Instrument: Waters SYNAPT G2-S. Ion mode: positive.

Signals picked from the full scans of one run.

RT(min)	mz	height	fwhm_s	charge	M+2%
1.28	98.976	8.8e2	12	-	-
1.58	245.633	1.1e3	4	-	-
1.58	551.311	1.0e3	3	1	11
1.58	1113.388	1.3e3	3	2	-
1.58	276.160	9.0e2	6	2	-
1.58	435.216	7.1e2	2	-	-
1.58	239.633	8.8e2	2	-	-
1.59	437.232	1.9e3	4	1	-
1.59	433.235	8.2e2	4	-	-
1.60	187.145	5.3e3	3	1	-
1.60	148.012	1.1e3	2	-	-
1.60	171.113	1.1e3	3	1	-
1.60	494.256	8.8e2	4	-	-
1.60	506.253	1.5e3	4	1	-
1.60	273.182	1.1e3	3	-	-
1.60	463.247	7.8e2	2	-	-
1.60	315.192	7.1e2	4	-	-
1.61	367.190	1.0e3	6	-	-
1.61	161.027	1.6e3	6	-	-
1.61	165.022	1.1e3	7	-	-
1.61	147.012	1.3e4	8	1	4
1.61	189.058	2.2e3	9	-	-
1.61	136.063	2.0e3	4	1	-
1.61	268.105	1.4e3	4	1	-
1.61	477.263	9.9e2	4	-	-
1.61	450.230	8.1e2	3	-	-
1.61	449.232	8.0e2	3	-	-
1.62	266.106	1.1e3	5	-	-
1.62	367.192	1.0e3	3	1	-
1.62	434.235	7.5e2	4	1	-
1.62	432.253	1.0e3	7	-	-
1.63	69.034	1.3e3	8	-	-
1.64	407.221	1.9e3	8	-	-
1.64	423.216	1.4e3	4	-	-
1.64	408.216	1.1e3	1	-	-
1.64	433.237	8.9e2	3	-	-
1.64	351.195	2.6e3	9	-	-
1.64	231.636	9.7e2	4	2	-
1.65	291.138	7.8e2	6	-	-
1.65	229.051	5.7e3	15	-	-
1.66	289.072	1.0e3	8	-	-
1.66	355.130	8.9e2	8	1	-
1.67	408.219	1.1e3	4	1	-
1.69	230.053	8.4e2	11	-	-
5.77	189.058	8.2e2	13	-	-
5.91	408.219	7.4e2	12	-	-
6.21	148.014	7.1e2	2	-	-
6.75	408.224	8.1e2	1	-	-
6.95	477.263	7.2e2	1	-	-
7.11	165.022	7.6e2	8	-	-
7.11	148.013	7.6e2	4	-	-
7.17	69.034	7.7e2	8	-	-
7.21	231.635	9.0e2	6	-	-
7.27	189.058	9.0e2	20	-	-
7.38	268.163	7.1e2	2	-	-
7.40	408.224	9.9e2	2	-	-
7.43	98.976	2.1e3	159	-	-
7.43	231.636	1.0e3	1	-	-
7.58	477.265	7.8e2	1	1	-
7.64	291.138	7.1e2	2	-	-
7.73	254.165	7.3e2	3	2	-
7.77	463.249	7.3e2	6	-	-
7.79	148.013	7.4e2	3	-	-
7.80	434.235	7.8e2	9	1	-
7.86	352.198	1.0e3	5	1	-
7.90	237.636	7.6e2	8	2	-
7.94	189.058	1.0e3	10	-	-
8.00	434.240	8.7e2	3	-	-
8.04	69.034	8.6e2	10	-	-
8.06	463.251	8.0e2	2	-	-
8.08	434.236	8.5e2	5	-	-
8.09	408.220	1.2e3	22	1	-
8.20	352.198	9.8e2	14	-	-
8.20	434.236	1.1e3	8	-	-
8.24	237.636	9.6e2	4	-	-
8.27	408.222	1.1e3	5	-	-
8.28	463.248	9.8e2	12	-	-
8.46	408.218	8.1e2	2	-	-
8.49	291.138	8.4e2	6	-	-
8.49	254.165	7.7e2	4	-	-
8.50	283.176	7.7e2	7	1	-
8.61	254.166	9.8e2	4	-	-
8.65	477.267	1.3e3	2	-	-
8.66	355.132	7.7e2	2	-	-
8.72	262.162	7.2e2	4	-	-
8.76	165.022	8.3e2	12	-	-
8.77	355.131	8.1e2	5	-	-
8.77	262.162	7.4e2	6	2	-
8.83	434.243	7.9e2	2	-	-
8.88	408.225	1.1e3	2	-	-
8.93	355.130	9.6e2	4	1	-
8.96	148.013	8.0e2	4	-	-
8.98	449.236	8.3e2	1	-	-
8.98	268.162	7.6e2	2	-	-
9.00	433.256	8.3e2	7	-	-
9.06	254.165	8.0e2	6	-	-
9.08	237.636	9.6e2	17	-	-
9.09	448.247	7.7e2	2	-	-
9.12	291.138	8.8e2	9	-	-
9.16	69.034	8.9e2	17	-	-
9.30	463.248	1.6e3	19	-	-
9.30	448.248	7.2e2	14	1	-
9.32	449.234	1.1e3	3	-	-
9.32	189.058	1.3e3	52	-	-
9.32	434.236	1.3e3	32	-	-
9.37	165.022	9.1e2	4	-	-
9.40	434.237	1.4e3	11	-	-
9.40	448.250	7.3e2	2	-	-
9.42	408.223	1.2e3	35	-	-
9.43	478.265	9.6e2	4	-	-
9.43	449.232	1.1e3	39	1	-
9.45	148.013	7.9e2	1	-	-
9.47	448.249	8.1e2	7	-	-
9.59	434.239	1.4e3	5	-	-
9.60	262.162	7.5e2	2	-	-
9.64	231.636	1.1e3	13	1	-
9.77	449.237	9.1e2	3	1	19
9.85	147.012	7.6e3	225	-	-
9.86	230.054	7.7e2	7	1	-
9.87	229.051	4.0e3	290	-	-
9.91	449.236	1.2e3	5	-	-
10.05	435.234	7.5e2	2	-	-
10.06	237.636	1.4e3	9	-	-
10.10	69.034	8.5e2	29	-	-
10.10	478.267	7.8e2	7	-	-
10.11	268.162	7.7e2	5	2	-
10.21	327.202	1.1e3	7	1	-
10.22	355.133	7.2e2	4	1	-
10.25	161.027	1.2e3	39	-	-
10.26	434.244	1.0e3	2	-	-
10.26	448.248	9.8e2	6	-	-
10.28	418.237	9.0e2	11	-	-
10.29	349.181	7.9e2	18	-	-
10.32	148.014	7.5e2	2	-	-
10.33	351.196	5.9e3	188	-	-
10.43	434.230	8.8e2	2	-	-
10.46	355.131	8.1e2	7	-	-
10.50	148.013	7.0e2	8	-	-
10.51	352.198	1.4e3	102	-	-
10.55	165.022	7.9e2	6	-	-
10.56	268.162	7.2e2	4	2	-
10.61	489.274	7.2e2	12	-	-
10.63	408.223	1.3e3	33	-	-
10.63	409.224	7.3e2	3	-	-
10.67	489.270	8.3e2	5	1	-
10.76	423.253	7.7e2	9	-	-
10.77	493.260	9.6e2	1	1	-
10.77	489.274	8.7e2	8	-	-
10.77	254.665	7.2e2	1	-	-
10.77	407.222	4.5e3	162	-	-
10.77	434.237	2.0e3	36	1	-
10.85	479.244	8.0e2	9	-	-
10.86	434.245	8.5e2	2	-	-
10.86	434.233	1.1e3	2	-	-
10.86	448.248	1.0e3	10	-	-
10.89	148.012	7.4e2	5	-	-
10.95	291.138	1.0e3	51	-	-
10.95	381.290	7.4e2	1	-	-
10.98	464.250	9.8e2	3	-	-
11.00	489.276	7.5e2	2	-	-
11.01	397.282	7.5e2	4	-	-
11.21	423.252	8.2e2	7	-	-
11.24	479.242	8.0e2	4	-	-
11.28	449.230	1.8e3	5	-	-
11.30	434.238	2.1e3	39	-	-
11.33	435.242	7.9e2	2	-	-
11.35	450.235	7.1e2	4	-	-
11.35	352.198	9.0e2	11	-	-
11.39	493.258	1.5e3	54	1	-
11.43	519.321	7.0e2	7	1	-
11.57	325.196	8.4e2	2	-	-
11.59	371.228	8.0e2	4	1	-
11.60	464.250	1.2e3	22	1	-
11.60	231.635	7.0e2	9	-	-
11.62	449.233	2.2e3	29	-	-
11.62	489.276	8.7e2	1	-	-
11.62	397.280	7.4e2	4	-	-
11.65	388.255	7.7e2	8	-	-
11.67	435.239	8.2e2	9	-	-
11.69	254.165	1.7e3	17	1	-
11.74	562.316	7.3e2	7	-	-
11.74	397.281	9.2e2	2	-	-
11.75	303.070	7.3e2	3	-	-
11.77	478.266	1.9e3	27	-	-
11.79	479.243	7.7e2	3	-	-
11.79	450.235	9.2e2	8	-	-
11.81	507.320	7.6e2	9	-	-
11.83	479.245	9.4e2	3	-	-
11.87	489.275	1.0e3	2	-	-
11.89	260.165	1.3e3	20	-	-
11.91	388.180	7.6e2	8	-	-
11.97	450.234	8.5e2	26	-	-
11.98	389.210	7.2e2	3	-	-
12.03	435.240	8.8e2	3	-	-
12.04	387.195	8.0e2	21	-	-
12.05	449.232	2.9e3	64	-	-
12.05	507.321	8.8e2	16	-	-
12.06	435.234	7.4e2	2	-	-
12.07	476.279	7.6e2	7	-	-
12.08	519.321	7.8e2	12	-	-
